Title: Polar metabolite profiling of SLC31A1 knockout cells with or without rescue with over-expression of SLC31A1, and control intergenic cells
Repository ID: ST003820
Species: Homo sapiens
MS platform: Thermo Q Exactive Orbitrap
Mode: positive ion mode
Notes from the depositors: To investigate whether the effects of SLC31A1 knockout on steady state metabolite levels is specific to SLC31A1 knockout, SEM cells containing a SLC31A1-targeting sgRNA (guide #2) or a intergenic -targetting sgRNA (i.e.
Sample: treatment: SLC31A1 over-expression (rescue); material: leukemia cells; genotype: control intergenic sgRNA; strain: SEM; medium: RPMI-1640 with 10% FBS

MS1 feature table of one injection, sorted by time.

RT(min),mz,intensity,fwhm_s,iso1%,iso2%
10.81,338.077,5.0e5,13,-,-
10.81,283.019,3.2e5,11,-,-
10.84,110.071,2.1e6,55,8,-
10.84,141.066,8.0e5,55,-,-
10.84,158.093,6.2e5,27,-,-
10.84,194.104,5.6e5,8,-,-
10.84,150.998,4.5e5,19,-,-
10.84,357.056,4.2e5,11,-,-
10.84,142.948,4.0e5,14,-,-
10.84,222.983,3.6e5,18,-,-
10.84,295.050,3.6e5,10,-,-
10.87,333.087,1.9e6,6,-,-
10.87,335.074,1.6e6,11,14,-
10.87,505.070,1.4e6,6,-,-
10.87,132.077,7.2e5,6,-,-
10.87,125.000,5.3e5,13,-,-
10.87,171.149,5.3e5,87,-,-
10.87,309.066,4.9e5,21,-,-
10.87,248.088,4.5e5,18,-,-
10.87,260.197,3.7e5,18,-,-
10.87,185.071,3.5e5,11,-,-
10.89,223.075,1.6e6,11,-,-
10.89,171.040,1.4e6,11,-,-
10.89,231.061,5.0e5,14,-,-
10.92,203.053,6.9e5,10,-,-
10.95,184.049,1.3e6,11,-,-
10.97,706.514,5.7e5,27,-,-
10.97,189.179,4.1e5,43,-,-
10.97,205.155,3.3e5,14,-,-
10.97,258.072,3.1e5,13,-,-
11.00,238.056,8.8e5,13,-,-
11.00,192.050,3.3e5,16,-,-
11.00,746.099,3.2e5,13,-,-
11.03,710.037,1.3e6,10,36,16
11.03,617.949,1.3e6,26,-,-
11.03,618.075,1.1e6,21,-,-
11.03,705.941,1.0e6,18,-,-
11.03,706.371,9.7e5,22,-,-
11.03,617.824,9.2e5,27,57,-
11.03,618.200,9.0e5,21,-,-
11.03,391.285,8.3e5,334,-,-
11.03,201.051,7.8e5,26,-,-
11.03,447.068,4.6e5,11,-,-
11.03,823.597,4.5e5,21,-,-
11.05,103.087,3.2e6,16,-,-
11.05,561.923,2.3e6,16,13,10
11.05,627.950,1.2e6,11,30,13
11.05,602.950,1.1e6,16,20,-
11.05,153.113,9.9e5,8,-,-
11.05,551.953,9.9e5,11,25,14
11.05,218.110,4.7e5,85,-,-
11.05,567.970,3.7e5,19,-,-
11.05,601.953,3.6e5,13,-,-
11.08,706.227,1.3e6,22,-,-
11.08,508.020,5.1e5,6,-,-
11.08,273.037,4.5e5,16,-,-
11.08,508.042,3.3e5,11,-,-
11.11,706.084,1.2e6,18,-,-
11.11,164.067,1.2e6,19,-,-
11.11,547.000,1.2e6,13,24,-
11.11,706.657,4.7e5,6,-,-
11.11,705.798,4.3e5,18,-,-
11.11,560.926,4.2e5,14,-,-
11.11,525.031,4.0e5,13,-,-
11.11,617.698,3.9e5,27,-,-
11.11,139.018,3.4e5,18,-,-
11.11,823.430,3.4e5,18,177,-
11.11,830.509,3.2e5,11,-,-
11.11,346.125,3.2e5,14,-,-
11.13,123.040,1.6e6,23,11,14
11.16,126.103,3.6e6,27,7,-
11.16,128.118,2.2e6,27,-,-
11.16,154.098,2.1e6,43,-,-
11.16,89.071,1.1e6,18,-,-
11.16,129.102,9.8e5,16,-,-
11.16,170.129,7.8e5,85,-,-
11.16,109.076,7.8e5,27,-,-
11.16,138.103,7.4e5,49,-,-
11.16,144.113,6.9e5,10,-,-
11.16,114.103,6.4e5,8,-,-
11.16,150.103,6.2e5,39,-,-
11.16,250.093,6.2e5,27,-,-
11.16,156.113,4.8e5,8,-,-
11.16,168.113,4.7e5,21,-,-
11.16,117.102,4.6e5,16,-,-
11.16,155.129,4.5e5,6,-,-
11.16,152.118,4.4e5,27,-,-
11.16,167.129,4.3e5,10,-,-
11.16,140.118,3.9e5,27,-,-
11.16,191.093,3.9e5,8,-,-
11.16,130.134,3.8e5,19,-,-
11.16,823.931,3.7e5,22,-,-
11.16,266.088,3.7e5,21,-,-
11.16,154.134,3.5e5,10,-,-
11.16,618.450,3.4e5,27,-,-
11.16,169.145,3.4e5,10,-,-
11.16,281.099,3.3e5,21,-,-
11.16,108.056,3.3e5,39,-,-
11.16,105.066,3.1e5,18,-,-
11.19,101.071,2.9e6,18,-,-
